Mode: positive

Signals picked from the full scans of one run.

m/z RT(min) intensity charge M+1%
500.378 0.80 7.4e4 - -
526.430 0.80 7.4e4 - -
522.343 0.80 7.0e4 - -
530.460 0.80 5.9e4 - -
504.407 0.80 5.3e4 - -
512.539 0.81 1.2e5 - -
515.908 0.81 1.2e5 - -
544.588 0.81 1.1e5 - -
543.453 0.81 1.1e5 - -
535.921 0.81 1.1e5 - -
521.978 0.81 9.8e4 - -
502.973 0.81 9.2e4 - -
506.566 0.81 9.1e4 - -
532.890 0.81 7.4e4 - -
521.941 0.81 6.8e4 - -
511.397 0.81 4.7e4 - -
519.259 0.81 4.4e4 - -
532.640 0.81 4.4e4 - -
525.459 0.82 1.1e5 - -
521.308 0.82 1.0e5 - -
508.582 0.82 1.0e5 - -
526.256 0.82 9.9e4 - -
502.087 0.82 9.6e4 - -
503.298 0.82 6.5e4 - -
513.376 0.82 6.2e4 - -
540.500 0.82 5.3e4 - -
527.408 0.82 4.9e4 - -
547.055 0.84 1.0e5 - -
541.204 0.84 7.2e4 - -
510.921 0.84 5.4e4 - -
525.930 0.84 4.9e4 - -
554.550 0.87 1.1e5 - -
591.384 0.87 1.1e5 - -
575.260 0.87 1.0e5 - -
553.366 0.87 9.3e4 - -
567.477 0.87 7.6e4 - -
569.232 0.87 7.2e4 - -
555.365 0.88 7.7e4 - -
593.417 0.88 7.5e4 - -
564.382 0.88 7.3e4 - -
583.496 0.88 7.3e4 - -
552.604 0.90 9.7e4 - -
570.494 0.90 9.4e4 - -
597.937 0.90 9.3e4 - -
596.535 0.90 8.4e4 - -
583.510 0.90 8.4e4 - -
559.323 0.90 6.8e4 - -
550.528 0.90 6.5e4 - -
588.894 0.90 5.3e4 - -
552.004 0.91 1.2e5 - -
575.537 0.91 1.0e5 - -
583.860 0.91 8.9e4 - -
576.413 0.91 8.7e4 - -
574.957 0.91 8.4e4 - -
558.874 0.91 7.8e4 - -
581.872 0.91 7.4e4 - -
558.489 0.91 6.9e4 - -
567.528 0.91 6.4e4 - -
550.522 0.91 6.2e4 - -
595.501 0.91 6.1e4 - -
555.477 0.91 6.0e4 - -
596.505 0.91 5.0e4 - -
577.551 0.92 8.7e4 - -
550.913 0.92 8.6e4 - -
554.462 0.92 8.4e4 - -
570.458 0.92 7.0e4 - -
568.603 0.92 6.2e4 - -
560.440 0.92 4.5e4 - -
572.510 0.93 1.2e5 - -
595.432 0.93 1.2e5 - -
583.823 0.93 9.8e4 - -
583.393 0.93 8.9e4 - -
589.823 0.93 8.3e4 - -
577.338 0.93 8.1e4 - -
564.538 0.93 7.4e4 - -
569.569 0.93 6.9e4 - -
591.923 0.93 6.8e4 - -
563.404 0.93 6.8e4 - -
583.466 0.93 6.7e4 - -
566.370 0.93 6.5e4 - -
564.321 0.93 6.2e4 - -
576.105 0.93 6.0e4 - -
560.592 0.94 7.4e4 - -
591.352 0.94 6.8e4 - -
584.520 0.94 6.7e4 - -
567.439 0.96 1.0e5 - -
592.844 0.96 8.2e4 - -
554.578 0.96 6.0e4 - -
562.175 0.97 9.7e4 - -
583.896 0.97 9.6e4 - -
559.898 0.97 8.4e4 - -
564.847 0.97 8.2e4 - -
562.869 0.97 7.9e4 - -
582.616 0.97 6.7e4 - -
568.798 0.97 5.5e4 - -
592.571 0.98 9.9e4 - -
558.442 0.98 7.7e4 - -
582.582 0.98 7.3e4 - -
555.909 0.98 6.1e4 - -
577.101 0.98 5.7e4 - -
566.491 0.98 5.2e4 - -
586.291 0.99 7.7e4 - -
594.943 0.99 6.5e4 - -
574.451 0.99 6.0e4 - -
561.871 0.99 5.1e4 - -
564.357 1.00 9.0e4 - -
577.127 1.00 8.6e4 - -
558.415 1.00 8.4e4 - -
564.610 1.00 6.8e4 - -
553.313 1.01 9.9e4 - -
554.369 1.01 7.2e4 - -
631.609 1.05 9.5e4 - -
619.403 1.05 7.8e4 - -
618.846 1.05 6.8e4 - -
614.446 1.05 6.6e4 - -
623.810 1.05 5.1e4 - -
633.969 1.05 4.9e4 - -
629.373 1.05 4.3e4 - -
630.834 1.05 3.7e4 - -
607.542 1.06 9.9e4 - -
636.859 1.06 6.8e4 - -
609.866 1.06 6.0e4 - -
611.653 1.06 4.8e4 - -
642.900 1.06 2.8e4 - -
641.935 1.07 6.3e4 - -
620.918 1.07 6.1e4 - -
620.285 1.07 5.1e4 - -
625.665 1.07 4.3e4 - -
649.665 1.07 4.1e4 - -
649.924 1.07 3.8e4 - -
622.974 1.07 3.0e4 - -
647.669 1.09 8.8e4 - -
606.480 1.09 7.7e4 - -
636.555 1.09 7.1e4 - -
611.402 1.09 6.8e4 - -
647.518 1.09 6.5e4 - -
607.958 1.09 5.1e4 - -
647.930 1.09 4.0e4 - -
624.341 1.09 3.5e4 - -
615.399 1.09 3.2e4 - -
628.403 1.09 3.0e4 - -
602.483 1.10 1.2e5 - -
630.586 1.10 9.7e4 - -
638.693 1.10 7.4e4 1 49
635.376 1.10 7.4e4 - -
617.440 1.10 6.8e4 - -
606.429 1.10 5.7e4 - -
621.446 1.10 5.1e4 - -
613.446 1.10 4.8e4 - -
648.522 1.10 4.5e4 - -
611.324 1.10 4.4e4 - -
630.869 1.10 4.4e4 - -
636.418 1.10 4.4e4 - -
610.215 1.10 3.7e4 - -
620.471 1.11 9.3e4 - -
647.260 1.11 5.8e4 - -
621.533 1.11 5.4e4 - -
609.528 1.11 4.2e4 - -
637.537 1.11 4.1e4 - -
626.567 1.11 4.0e4 - -
635.892 1.11 3.8e4 - -
628.193 1.11 2.7e4 - -
614.875 1.12 1.1e5 - -
630.553 1.12 1.1e5 - -
646.882 1.12 1.1e5 - -
636.631 1.12 9.8e4 - -
641.587 1.12 9.1e4 - -
636.494 1.12 9.0e4 - -
617.923 1.12 6.6e4 - -
601.816 1.12 6.3e4 - -
634.196 1.12 6.1e4 - -
615.922 1.12 6.0e4 - -
623.842 1.12 5.9e4 - -
638.395 1.12 5.4e4 - -
631.315 1.12 4.0e4 - -
609.327 1.12 3.4e4 - -
644.836 1.12 3.4e4 - -
620.437 1.13 7.5e4 - -
629.403 1.13 3.3e4 - -
634.543 1.15 1.1e5 - -
605.938 1.15 7.1e4 - -
601.871 1.15 5.2e4 - -
633.897 1.15 5.2e4 - -
609.448 1.15 5.1e4 - -
640.543 1.15 4.6e4 - -
630.479 1.15 4.2e4 - -
609.361 1.15 3.9e4 - -
636.381 1.15 3.3e4 - -
647.894 1.16 8.3e4 - -
617.458 1.16 8.1e4 - -
619.437 1.16 7.3e4 - -
611.893 1.16 6.1e4 - -
605.583 1.16 6.1e4 - -
623.397 1.16 5.5e4 - -
617.855 1.16 5.4e4 - -
610.967 1.16 3.5e4 - -
603.960 1.16 3.3e4 - -
625.856 1.16 3.1e4 3 104
611.861 1.16 3.0e4 - -
606.404 1.17 1.0e5 - -
613.891 1.17 7.2e4 - -
607.901 1.17 6.7e4 - -
638.485 1.17 5.7e4 - -
645.890 1.17 5.6e4 - -
636.891 1.17 5.4e4 - -
641.662 1.17 3.8e4 - -
641.780 1.17 3.5e4 - -
623.498 1.18 1.0e5 - -
613.270 1.18 7.7e4 - -
642.834 1.18 5.9e4 - -
641.825 1.18 5.1e4 - -
638.918 1.18 4.2e4 - -
645.928 1.18 4.0e4 - -
657.507 1.22 1.0e5 - -
657.649 1.22 7.7e4 - -
677.871 1.22 7.4e4 - -
680.587 1.22 6.6e4 - -
691.230 1.22 6.4e4 - -
685.585 1.22 6.3e4 - -
676.514 1.22 5.9e4 - -
677.511 1.23 1.0e5 - -
691.367 1.23 1.0e5 - -
652.555 1.23 9.8e4 - -
690.458 1.23 9.8e4 - -
668.524 1.23 9.3e4 - -
660.529 1.23 9.2e4 - -
669.624 1.23 8.9e4 - -
659.600 1.23 8.8e4 - -
652.659 1.23 7.4e4 - -
662.586 1.23 7.2e4 - -
672.458 1.23 6.4e4 - -
674.345 1.23 6.4e4 - -
698.508 1.23 3.5e4 - -
683.600 1.24 1.1e5 - -
666.879 1.24 7.7e4 - -
689.907 1.24 6.8e4 - -
681.443 1.24 6.8e4 - -
658.371 1.24 6.8e4 - -
660.574 1.25 1.1e5 - -
655.567 1.25 9.9e4 - -
693.482 1.25 6.7e4 - -
657.544 1.25 6.5e4 - -
660.422 1.25 6.4e4 - -
655.600 1.26 1.1e5 - -
671.669 1.26 8.3e4 - -
662.680 1.26 8.2e4 - -
661.462 1.26 7.8e4 - -
657.617 1.26 7.4e4 - -
670.957 1.26 6.8e4 - -
654.875 1.26 6.3e4 - -
653.473 1.26 5.1e4 - -
688.658 1.26 4.8e4 - -
679.460 1.28 8.2e4 - -
672.655 1.28 5.6e4 - -
690.712 1.28 5.6e4 - -
662.646 1.28 5.4e4 - -
694.513 1.29 1.0e5 - -
689.609 1.29 9.2e4 - -
650.431 1.29 5.9e4 - -
697.587 1.30 8.9e4 - -
679.621 1.30 8.8e4 - -
667.860 1.30 8.2e4 - -
663.870 1.30 8.2e4 - -
698.879 1.30 6.8e4 - -
682.289 1.30 6.8e4 - -
675.515 1.30 6.3e4 - -
662.468 1.30 6.1e4 - -
696.842 1.30 5.6e4 - -
696.926 1.30 5.2e4 - -
654.287 1.31 1.2e5 3 152
666.915 1.31 1.2e5 - -
668.850 1.31 1.1e5 1 67
696.880 1.31 1.1e5 - -
676.480 1.31 9.8e4 - -
692.454 1.31 9.7e4 - -
673.886 1.31 9.5e4 - -
652.465 1.31 8.8e4 - -
694.616 1.31 8.6e4 - -
651.874 1.31 8.0e4 - -
674.506 1.31 7.9e4 - -
682.456 1.31 7.9e4 - -
683.667 1.31 7.7e4 - -
658.650 1.31 7.6e4 - -
654.834 1.31 7.1e4 - -
656.834 1.31 7.1e4 - -
674.639 1.31 5.1e4 - -
653.585 1.31 4.7e4 - -
657.479 1.32 9.1e4 - -
654.566 1.32 8.8e4 - -
696.437 1.32 8.5e4 - -
692.156 1.32 7.9e4 - -
650.646 1.32 6.6e4 - -
653.415 1.32 5.6e4 - -
676.911 1.34 1.2e5 1 57
672.920 1.34 1.1e5 - -
660.666 1.34 1.0e5 - -
689.209 1.34 9.5e4 - -
695.668 1.34 9.0e4 - -
679.309 1.34 8.4e4 - -
697.684 1.34 8.3e4 - -
689.157 1.34 8.1e4 - -
674.882 1.34 8.0e4 - -
674.680 1.34 5.5e4 - -
651.649 1.34 5.3e4 - -
672.666 1.34 4.1e4 - -
665.624 1.35 1.2e5 - -
654.491 1.35 1.1e5 - -
682.873 1.35 9.1e4 - -
677.609 1.35 8.8e4 - -
682.639 1.35 7.7e4 - -
686.643 1.35 7.6e4 - -
686.591 1.35 6.9e4 - -
690.261 1.35 6.8e4 - -
675.674 1.35 6.6e4 - -
658.479 1.35 6.3e4 - -
678.178 1.35 6.2e4 3 189
744.686 1.38 1.1e5 - -
706.632 1.38 9.2e4 - -
743.653 1.38 8.8e4 - -
734.502 1.38 7.9e4 - -
704.661 1.38 7.6e4 - -
711.400 1.38 4.4e4 - -
723.549 1.40 9.1e4 - -
734.610 1.40 8.8e4 - -
747.571 1.40 7.4e4 - -
700.876 1.41 1.0e5 - -
734.664 1.41 8.0e4 - -
700.916 1.41 7.4e4 - -
707.578 1.41 5.9e4 - -
737.584 1.42 1.1e5 - -
730.532 1.42 1.0e5 - -
727.513 1.42 9.7e4 - -
746.567 1.42 8.1e4 - -
734.134 1.42 7.4e4 - -
741.638 1.42 6.0e4 - -
708.613 1.43 1.1e5 1 71
723.697 1.43 9.5e4 - -
728.424 1.43 7.3e4 - -
730.460 1.43 6.8e4 - -
724.643 1.44 1.0e5 - -
706.576 1.44 1.0e5 - -
723.787 1.44 8.0e4 - -
735.393 1.45 1.2e5 - -
713.681 1.45 9.1e4 - -
711.696 1.45 8.7e4 2 95
719.831 1.45 6.7e4 - -
719.692 1.47 1.1e5 - -
704.411 1.47 1.0e5 - -
721.831 1.47 8.8e4 - -
736.439 1.47 6.1e4 - -
745.566 1.48 1.2e5 - -
733.615 1.48 1.1e5 - -
741.239 1.48 9.6e4 - -
727.619 1.48 8.7e4 - -
730.417 1.48 8.5e4 - -
745.672 1.48 8.3e4 - -
700.471 1.49 1.2e5 - -
718.464 1.49 1.1e5 - -
720.882 1.49 9.7e4 - -
725.715 1.49 9.3e4 - -
748.619 1.49 8.5e4 - -
736.397 1.49 8.0e4 - -
722.589 1.49 7.5e4 - -
732.414 1.51 1.0e5 - -
735.489 1.51 9.6e4 - -
721.687 1.51 7.8e4 - -
803.395 1.73 1.1e5 - -
829.300 1.73 1.0e5 - -
830.263 1.74 8.5e4 - -
800.750 1.75 9.7e4 - -
826.622 1.78 9.7e4 - -
824.256 1.79 1.1e5 - -
844.340 1.79 1.0e5 - -
826.640 1.79 8.8e4 - -
830.421 1.80 1.2e5 - -
805.657 1.80 1.1e5 - -
828.223 1.80 9.2e4 - -
830.478 1.81 1.1e5 - -
806.467 1.81 8.4e4 - -
813.550 1.82 1.0e5 - -
841.310 1.82 9.1e4 - -
804.400 1.85 1.2e5 - -
931.689 2.05 1.0e5 - -
939.770 2.05 1.0e5 - -
901.427 2.05 9.5e4 - -
922.008 2.05 8.0e4 - -
932.785 2.05 7.8e4 - -
941.606 2.05 6.9e4 - -
919.005 2.05 5.9e4 - -
915.589 2.05 5.5e4 - -
914.886 2.05 4.6e4 - -
917.210 2.05 4.6e4 - -
944.022 2.05 4.1e4 - -
902.291 2.05 4.1e4 - -
929.299 2.05 3.6e4 - -
916.782 2.06 1.1e5 - -
910.608 2.06 1.0e5 - -
905.412 2.06 9.7e4 - -
913.448 2.06 9.6e4 - -
911.411 2.06 9.4e4 - -
